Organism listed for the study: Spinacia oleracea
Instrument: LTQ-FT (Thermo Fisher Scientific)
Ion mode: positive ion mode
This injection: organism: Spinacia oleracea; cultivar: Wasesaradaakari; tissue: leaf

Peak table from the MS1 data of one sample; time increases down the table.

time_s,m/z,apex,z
2657,1105.657,9.2e3,-
2663,394.915,8.6e3,-
2665,614.305,8.4e3,-
2667,1322.831,8.5e3,1
2670,460.721,9.2e3,-
2672,308.001,2.3e4,-
2672,309.998,2.1e4,-
2674,468.309,9.1e3,-
2678,696.543,8.4e3,1
2680,691.053,1.3e4,-
2680,1105.663,1.0e4,-
2680,552.848,9.4e3,-
2683,236.184,2.3e4,-
2683,691.078,2.0e4,-
2683,552.864,1.7e4,-
2683,1105.702,1.4e4,-
2683,921.420,1.2e4,-
2683,1382.109,1.2e4,-
2683,777.544,8.6e3,-
2685,614.293,2.1e4,-
2685,502.604,1.2e4,-
2687,716.560,2.6e4,-
2687,308.001,2.4e4,-
2689,394.907,1.2e4,-
2691,789.800,1.7e4,-
2691,394.911,1.0e4,-
2692,502.611,1.1e4,-
2694,394.893,1.4e4,-
2696,789.782,1.8e4,-
2696,552.850,1.7e4,-
2696,747.506,1.5e4,-
2696,502.598,1.2e4,-
2696,468.309,8.3e3,-
2703,691.052,2.1e4,-
2703,614.270,1.9e4,-
2703,921.398,1.3e4,-
2703,425.269,1.2e4,-
2705,729.496,1.1e4,-
2705,381.036,1.1e4,-
2707,638.441,2.4e4,1
2707,460.702,9.8e3,-
2709,309.998,2.1e4,-
2709,691.044,2.0e4,-
2709,614.263,1.8e4,-
2709,552.839,1.6e4,-
2709,789.761,1.5e4,-
2709,921.381,1.1e4,-
2709,502.582,1.1e4,-
2709,812.418,1.0e4,-
2710,811.920,2.5e4,-
2710,308.001,2.4e4,-
2710,1141.661,1.4e4,-
2710,1105.642,1.1e4,-
2710,394.884,1.1e4,-
2710,425.262,1.0e4,-
2710,748.510,9.2e3,-
2712,764.533,1.2e4,-
2714,394.899,1.5e4,-
2714,921.401,1.2e4,-
2716,1382.078,1.1e4,-
2717,691.071,2.0e4,-
2717,614.290,1.9e4,-
2717,789.796,1.5e4,-
2717,425.282,1.4e4,-
2719,236.184,2.2e4,-
2721,502.604,1.2e4,-
2723,308.001,2.3e4,-
2724,614.280,1.9e4,-
2724,552.857,1.7e4,-
2724,368.574,8.6e3,-
2728,394.889,1.5e4,-
2728,502.584,1.2e4,-
2728,1105.653,1.1e4,-
2728,311.995,8.9e3,-
2733,541.617,9.0e3,-
2733,382.030,8.3e3,-
2735,394.907,1.3e4,-
2735,368.578,1.0e4,-
2738,691.030,2.0e4,-
2738,502.570,1.4e4,-
2738,1105.625,1.2e4,-
2740,691.046,1.6e4,-
2740,1286.703,1.3e4,-
2740,502.582,1.2e4,-
2741,506.325,2.0e4,1
2743,309.998,2.8e4,-
2743,975.546,1.3e4,-
2745,308.001,2.8e4,-
2745,1279.714,2.3e4,-
2745,425.270,1.4e4,-
2745,368.569,9.6e3,-
2745,1104.707,8.7e3,-
2746,1146.758,1.1e4,1
2748,460.718,1.2e4,-
2748,338.342,8.2e3,-
2750,691.075,2.5e4,-
2750,1105.698,1.6e4,-
2750,921.421,1.3e4,-
2750,335.259,9.8e3,-
2750,345.542,8.9e3,-
